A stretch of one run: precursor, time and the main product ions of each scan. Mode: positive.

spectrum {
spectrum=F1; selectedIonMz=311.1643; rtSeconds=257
311.164 100%
211.170 17%
135.082 16%
293.172 16%
270.123 15%
289.262 15%
222.944 13%
153.090 12%
309.204 12%
271.082 12%
133.098 11%
193.153 10%
309.170 10%
230.138 10%
167.110 9%
257.193 9%
276.196 9%
295.225 9%
259.168 8%
277.208 6%
99.895 4%
}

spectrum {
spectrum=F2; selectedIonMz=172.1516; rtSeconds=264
128.106 100%
172.150 66%
114.091 56%
142.123 46%
156.138 26%
140.105 24%
168.138 23%
129.108 21%
154.127 19%
128.160 5%
}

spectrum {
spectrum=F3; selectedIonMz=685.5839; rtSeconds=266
240.230 100%
343.298 56%
241.237 22%
685.593 19%
365.274 17%
344.298 12%
385.237 7%
149.100 7%
513.282 6%
353.192 6%
599.945 6%
311.080 6%
387.269 6%
544.376 6%
466.260 5%
260.017 5%
307.278 5%
397.160 5%
648.438 5%
299.187 5%
682.309 5%
176.102 4%
242.228 4%
159.101 4%
243.242 4%
299.296 4%
273.084 4%
577.289 4%
507.166 4%
549.280 4%
260.933 3%
533.286 3%
651.499 3%
630.407 3%
162.097 3%
243.107 3%
}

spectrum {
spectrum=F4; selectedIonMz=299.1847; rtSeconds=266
299.185 100%
257.248 36%
239.248 26%
191.145 15%
283.182 14%
223.065 13%
175.153 12%
264.167 12%
294.282 12%
279.199 11%
265.152 11%
191.105 11%
245.161 11%
171.180 10%
221.019 9%
258.254 9%
127.107 9%
129.089 9%
237.217 9%
255.123 5%
281.244 5%
275.257 4%
}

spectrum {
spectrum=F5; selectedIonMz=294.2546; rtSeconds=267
294.253 100%
277.221 19%
177.162 18%
231.135 11%
99.045 11%
95.089 10%
251.078 10%
112.082 10%
255.221 9%
290.030 9%
149.136 8%
120.090 8%
93.071 8%
278.225 8%
167.106 8%
249.959 8%
165.017 6%
272.026 6%
275.197 5%
165.087 4%
123.088 4%
250.188 4%
143.113 4%
}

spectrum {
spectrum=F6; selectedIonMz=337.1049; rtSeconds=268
335.219 100%
337.107 82%
317.213 13%
273.183 13%
189.075 10%
260.139 9%
214.116 9%
183.108 8%
219.176 8%
291.226 8%
179.071 7%
174.876 6%
295.186 6%
304.086 5%
187.144 3%
}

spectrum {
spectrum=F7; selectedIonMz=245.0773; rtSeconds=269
245.076 100%
101.057 26%
229.141 15%
226.111 11%
}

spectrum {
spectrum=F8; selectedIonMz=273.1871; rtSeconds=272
273.185 100%
241.234 16%
149.135 16%
147.060 13%
257.165 13%
200.105 12%
121.091 10%
211.098 10%
255.165 7%
}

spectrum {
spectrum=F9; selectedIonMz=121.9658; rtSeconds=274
121.967 100%
113.962 10%
}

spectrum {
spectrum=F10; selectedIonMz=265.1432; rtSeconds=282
265.140 100%
207.062 11%
247.212 11%
263.049 7%
97.101 6%
259.119 5%
224.973 4%
}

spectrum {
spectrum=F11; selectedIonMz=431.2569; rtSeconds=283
431.256 100%
155.111 23%
297.132 18%
248.159 15%
183.135 14%
239.159 14%
266.156 14%
342.235 14%
159.126 14%
327.164 13%
415.260 12%
393.182 12%
371.169 11%
261.068 10%
287.146 9%
123.054 9%
173.135 9%
290.121 9%
330.021 8%
388.158 8%
315.953 5%
329.171 5%
336.839 4%
413.816 2%
415.056 2%
}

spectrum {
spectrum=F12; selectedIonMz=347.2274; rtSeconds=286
347.227 100%
89.060 24%
345.203 22%
287.199 22%
299.232 21%
206.120 18%
283.122 18%
329.185 16%
308.127 15%
345.231 13%
313.195 12%
328.323 10%
343.079 5%
}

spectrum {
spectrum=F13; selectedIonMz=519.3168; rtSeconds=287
519.320 100%
291.151 15%
265.140 15%
207.139 14%
276.133 13%
117.051 12%
251.122 12%
375.213 11%
245.149 11%
228.147 10%
171.138 10%
173.126 10%
152.077 10%
299.181 10%
363.238 10%
501.333 9%
242.159 9%
215.129 9%
171.119 9%
486.273 8%
169.086 8%
305.139 8%
452.716 8%
337.098 7%
497.371 7%
461.245 7%
400.283 6%
464.000 6%
484.296 6%
235.176 6%
517.306 6%
439.126 6%
313.225 6%
517.328 6%
517.245 6%
465.285 5%
}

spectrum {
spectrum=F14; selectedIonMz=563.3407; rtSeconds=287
563.341 100%
561.336 5%
275.128 4%
252.162 4%
321.945 3%
163.112 3%
159.122 3%
379.261 3%
517.188 3%
297.105 3%
202.098 3%
419.224 3%
546.328 3%
189.092 2%
234.119 2%
109.100 2%
245.150 2%
500.339 2%
273.092 2%
229.026 2%
259.154 2%
540.350 2%
172.083 2%
505.316 2%
560.968 1%
523.275 1%
524.928 1%
561.492 1%
334.164 1%
197.074 1%
357.175 1%
419.420 1%
}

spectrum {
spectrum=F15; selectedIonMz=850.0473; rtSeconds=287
807.997 100%
850.049 51%
808.999 18%
675.989 13%
543.963 8%
328.967 8%
299.919 7%
656.002 6%
460.998 5%
598.391 5%
500.016 5%
387.173 5%
266.140 5%
319.934 5%
655.977 5%
307.086 5%
563.976 5%
254.248 4%
297.933 4%
422.196 4%
179.110 4%
236.965 4%
258.965 4%
376.259 4%
543.992 4%
800.373 4%
359.935 4%
430.331 4%
795.417 4%
206.993 4%
437.190 4%
676.987 4%
154.080 4%
631.276 4%
389.197 4%
431.938 4%
}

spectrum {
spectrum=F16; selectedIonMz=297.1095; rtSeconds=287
297.112 100%
163.144 58%
91.056 35%
243.221 34%
257.246 32%
279.236 32%
253.185 28%
221.155 27%
149.100 23%
227.070 23%
293.069 23%
173.086 20%
277.216 20%
253.114 19%
261.220 19%
142.935 18%
259.194 18%
264.225 18%
213.114 18%
281.182 18%
126.979 14%
278.256 13%
193.919 6%
251.165 6%
249.222 5%
}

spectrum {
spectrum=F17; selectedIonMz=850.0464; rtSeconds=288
807.997 100%
850.048 47%
808.991 33%
675.989 12%
563.968 10%
655.997 9%
543.973 8%
370.987 7%
365.292 6%
317.928 6%
262.939 6%
236.955 6%
357.960 5%
248.911 5%
296.964 5%
276.979 5%
319.939 5%
468.288 5%
336.191 4%
451.958 4%
227.921 4%
264.127 4%
790.008 4%
247.925 4%
434.217 4%
85.064 4%
366.253 4%
448.269 4%
313.192 4%
665.370 4%
819.318 4%
239.094 4%
411.950 4%
269.107 4%
477.148 3%
629.305 3%
}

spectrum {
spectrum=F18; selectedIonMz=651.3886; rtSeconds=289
651.392 100%
423.196 8%
403.205 7%
142.096 7%
367.203 7%
337.231 7%
383.191 7%
310.164 6%
334.299 6%
372.010 6%
167.066 6%
216.118 6%
266.130 6%
648.373 6%
649.363 6%
172.096 6%
376.215 6%
227.124 5%
293.207 5%
269.178 5%
383.243 5%
169.099 5%
191.067 5%
547.317 5%
365.125 5%
533.275 5%
630.966 5%
292.135 4%
471.341 4%
632.361 4%
233.072 4%
451.234 4%
489.281 4%
612.330 4%
633.415 4%
167.105 4%
}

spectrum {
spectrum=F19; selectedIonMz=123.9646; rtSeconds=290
113.962 100%
123.965 29%
}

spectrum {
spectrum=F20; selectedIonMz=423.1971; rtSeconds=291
423.197 100%
421.263 26%
169.082 10%
181.085 10%
355.211 10%
235.137 9%
264.050 9%
293.144 8%
223.170 8%
199.149 7%
207.128 7%
265.143 7%
403.264 7%
141.125 7%
365.196 7%
359.160 6%
133.104 6%
254.135 6%
377.232 6%
234.115 6%
208.051 5%
302.215 5%
337.219 5%
421.214 5%
335.165 4%
}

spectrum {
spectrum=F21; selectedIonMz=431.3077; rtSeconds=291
312.254 100%
431.307 56%
254.249 50%
429.351 24%
395.293 21%
429.272 21%
201.115 20%
255.113 18%
141.981 18%
207.109 18%
230.142 17%
123.078 16%
249.150 16%
167.110 15%
383.222 15%
406.143 15%
258.108 15%
355.152 15%
370.247 14%
355.207 14%
343.183 13%
393.188 13%
255.212 13%
415.265 12%
426.923 12%
205.163 12%
429.326 12%
429.060 11%
313.258 10%
354.217 10%
363.140 9%
317.199 7%
327.219 7%
109.100 5%
379.306 5%
382.295 5%
}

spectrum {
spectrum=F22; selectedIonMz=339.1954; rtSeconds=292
339.196 100%
337.099 30%
337.248 10%
337.195 7%
279.128 6%
187.132 4%
305.215 4%
314.149 4%
303.171 4%
248.167 4%
300.123 4%
335.241 4%
121.102 4%
303.233 3%
322.236 3%
245.189 3%
274.970 3%
318.175 3%
319.166 3%
323.211 3%
337.161 3%
201.146 3%
175.146 3%
209.144 3%
170.162 3%
310.175 2%
217.111 2%
}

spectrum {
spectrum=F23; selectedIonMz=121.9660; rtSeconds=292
121.964 100%
94.068 15%
113.962 13%
}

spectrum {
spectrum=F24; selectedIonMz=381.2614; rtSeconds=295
381.265 100%
379.232 8%
311.185 7%
364.234 7%
99.047 6%
312.074 5%
360.043 5%
301.182 4%
191.102 4%
221.113 4%
161.096 4%
315.263 4%
259.219 4%
281.217 4%
277.208 4%
121.105 3%
245.050 3%
366.221 3%
329.204 3%
339.152 3%
249.118 3%
253.130 3%
316.086 3%
358.210 3%
208.132 3%
347.227 2%
257.715 2%
259.015 2%
96.090 2%
169.103 2%
258.974 1%
357.187 1%
}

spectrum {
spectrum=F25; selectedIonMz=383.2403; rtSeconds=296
383.241 100%
381.263 72%
187.027 6%
179.109 5%
273.174 5%
339.195 4%
343.141 4%
363.180 4%
326.267 4%
363.199 4%
195.065 3%
282.291 3%
367.246 3%
303.159 3%
305.176 3%
381.124 3%
224.161 2%
342.113 2%
381.174 2%
282.263 2%
293.206 2%
211.066 2%
348.266 2%
}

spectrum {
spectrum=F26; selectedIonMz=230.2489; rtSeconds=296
157.091 100%
195.169 36%
}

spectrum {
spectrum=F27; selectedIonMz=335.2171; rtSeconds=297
333.314 100%
313.154 79%
218.125 77%
277.149 76%
187.099 74%
247.072 74%
299.220 72%
177.045 70%
175.147 66%
199.148 64%
273.226 59%
295.101 59%
333.212 59%
245.188 58%
317.214 56%
210.186 50%
287.180 45%
293.052 45%
167.107 41%
299.181 37%
216.941 30%
301.070 26%
}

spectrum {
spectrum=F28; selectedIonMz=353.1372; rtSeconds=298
353.137 100%
351.272 23%
184.177 12%
161.096 11%
237.116 11%
306.177 11%
115.116 11%
173.139 11%
335.284 11%
293.190 10%
256.216 8%
337.224 8%
335.234 8%
139.081 8%
183.100 7%
333.154 7%
263.201 6%
145.101 5%
291.117 4%
310.166 3%
101.019 2%
329.160 2%
}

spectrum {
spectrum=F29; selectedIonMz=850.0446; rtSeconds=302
807.999 100%
850.046 25%
809.005 21%
675.977 12%
319.934 7%
543.963 5%
563.972 4%
583.976 4%
411.950 3%
695.983 3%
297.939 3%
431.957 3%
299.930 3%
248.911 2%
321.936 2%
175.987 2%
}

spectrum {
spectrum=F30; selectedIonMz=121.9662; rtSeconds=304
121.967 100%
122.071 18%
}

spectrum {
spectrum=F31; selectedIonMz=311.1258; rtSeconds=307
311.124 100%
183.107 28%
99.043 24%
85.061 23%
223.131 23%
171.112 22%
162.137 21%
123.044 21%
175.116 20%
171.075 20%
293.172 18%
293.206 17%
217.155 16%
193.193 16%
173.114 15%
309.203 15%
277.210 15%
245.067 14%
223.093 11%
193.160 11%
193.116 5%
}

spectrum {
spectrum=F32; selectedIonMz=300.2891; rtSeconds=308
300.286 100%
282.276 53%
268.259 42%
278.960 27%
247.237 26%
271.238 26%
269.268 24%
242.216 22%
267.157 22%
120.063 17%
264.265 16%
281.262 16%
283.273 14%
167.107 7%
268.744 4%
}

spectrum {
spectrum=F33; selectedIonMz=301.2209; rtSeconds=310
301.218 100%
282.278 25%
91.052 11%
95.081 9%
283.284 9%
121.093 8%
149.130 8%
199.083 8%
83.048 7%
252.261 7%
258.262 7%
285.199 6%
197.127 6%
135.114 6%
240.270 5%
274.960 5%
275.221 5%
123.113 5%
182.168 5%
273.217 5%
179.146 5%
299.178 5%
281.216 5%
265.264 4%
97.064 3%
106.051 3%
290.072 3%
299.306 3%
268.258 2%
97.085 2%
177.858 1%
285.300 1%
}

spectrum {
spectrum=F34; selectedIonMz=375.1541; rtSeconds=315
149.060 100%
150.071 15%
245.194 14%
373.304 13%
267.156 12%
191.184 12%
109.100 12%
100.086 11%
181.155 11%
97.070 10%
157.101 10%
155.106 10%
356.285 9%
337.227 9%
213.145 8%
269.258 8%
174.098 8%
115.073 7%
201.151 7%
321.231 7%
336.134 7%
339.263 7%
336.168 7%
341.249 7%
373.191 7%
295.229 6%
315.117 6%
358.140 6%
373.262 6%
372.331 6%
359.247 5%
151.913 4%
303.225 4%
311.305 4%
171.129 3%
}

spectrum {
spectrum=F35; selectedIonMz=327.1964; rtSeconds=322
327.196 100%
293.067 8%
151.110 7%
121.096 6%
253.110 6%
325.230 5%
311.145 5%
285.283 4%
208.166 2%
}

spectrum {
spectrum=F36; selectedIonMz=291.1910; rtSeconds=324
291.194 100%
289.178 15%
289.119 13%
189.117 10%
183.174 9%
104.074 7%
189.094 6%
151.092 4%
278.050 3%
237.010 2%
}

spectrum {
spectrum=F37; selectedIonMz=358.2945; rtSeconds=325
104.073 100%
356.264 67%
109.099 61%
315.145 56%
275.193 45%
241.143 44%
130.047 43%
199.039 43%
193.120 41%
321.212 39%
221.151 38%
125.094 37%
333.303 36%
281.247 34%
293.216 34%
341.246 32%
179.146 32%
194.125 29%
163.074 29%
226.107 28%
276.205 28%
297.212 28%
207.143 25%
252.171 24%
321.242 24%
266.253 23%
342.238 22%
356.163 22%
356.224 22%
342.158 18%
229.237 18%
267.232 14%
81.068 11%
305.136 11%
252.198 10%
342.008 10%
}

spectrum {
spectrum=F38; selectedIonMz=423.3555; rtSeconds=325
320.295 100%
423.359 30%
321.298 18%
407.208 7%
327.256 4%
95.089 4%
421.264 4%
229.152 2%
279.226 2%
322.308 2%
137.086 2%
}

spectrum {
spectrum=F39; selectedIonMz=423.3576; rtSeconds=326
320.298 100%
423.358 34%
321.306 18%
95.086 5%
283.172 5%
322.299 5%
383.145 4%
177.122 4%
367.265 4%
203.147 4%
307.279 3%
421.269 3%
117.089 3%
137.103 3%
183.111 3%
343.228 3%
320.225 3%
209.110 3%
253.217 3%
267.168 3%
174.093 3%
221.150 3%
362.325 2%
407.228 2%
247.228 2%
346.276 2%
}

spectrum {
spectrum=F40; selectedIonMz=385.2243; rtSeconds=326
385.229 100%
305.272 95%
147.105 42%
169.119 27%
222.177 27%
133.104 26%
200.992 26%
151.098 25%
209.153 25%
366.336 25%
323.233 24%
199.002 23%
350.257 22%
155.978 21%
261.134 21%
383.275 19%
255.208 18%
300.299 17%
302.301 16%
199.166 8%
383.235 6%
}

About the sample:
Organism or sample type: Homo sapiens
Instrument: maXis
Preparation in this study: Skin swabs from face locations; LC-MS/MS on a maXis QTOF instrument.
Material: facial skin swab
Treatment: Colgate facial cleanser
Time: day 14, 84 hours after use
Dataset: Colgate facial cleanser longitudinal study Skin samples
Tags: Facial cleanser, skin, temporal
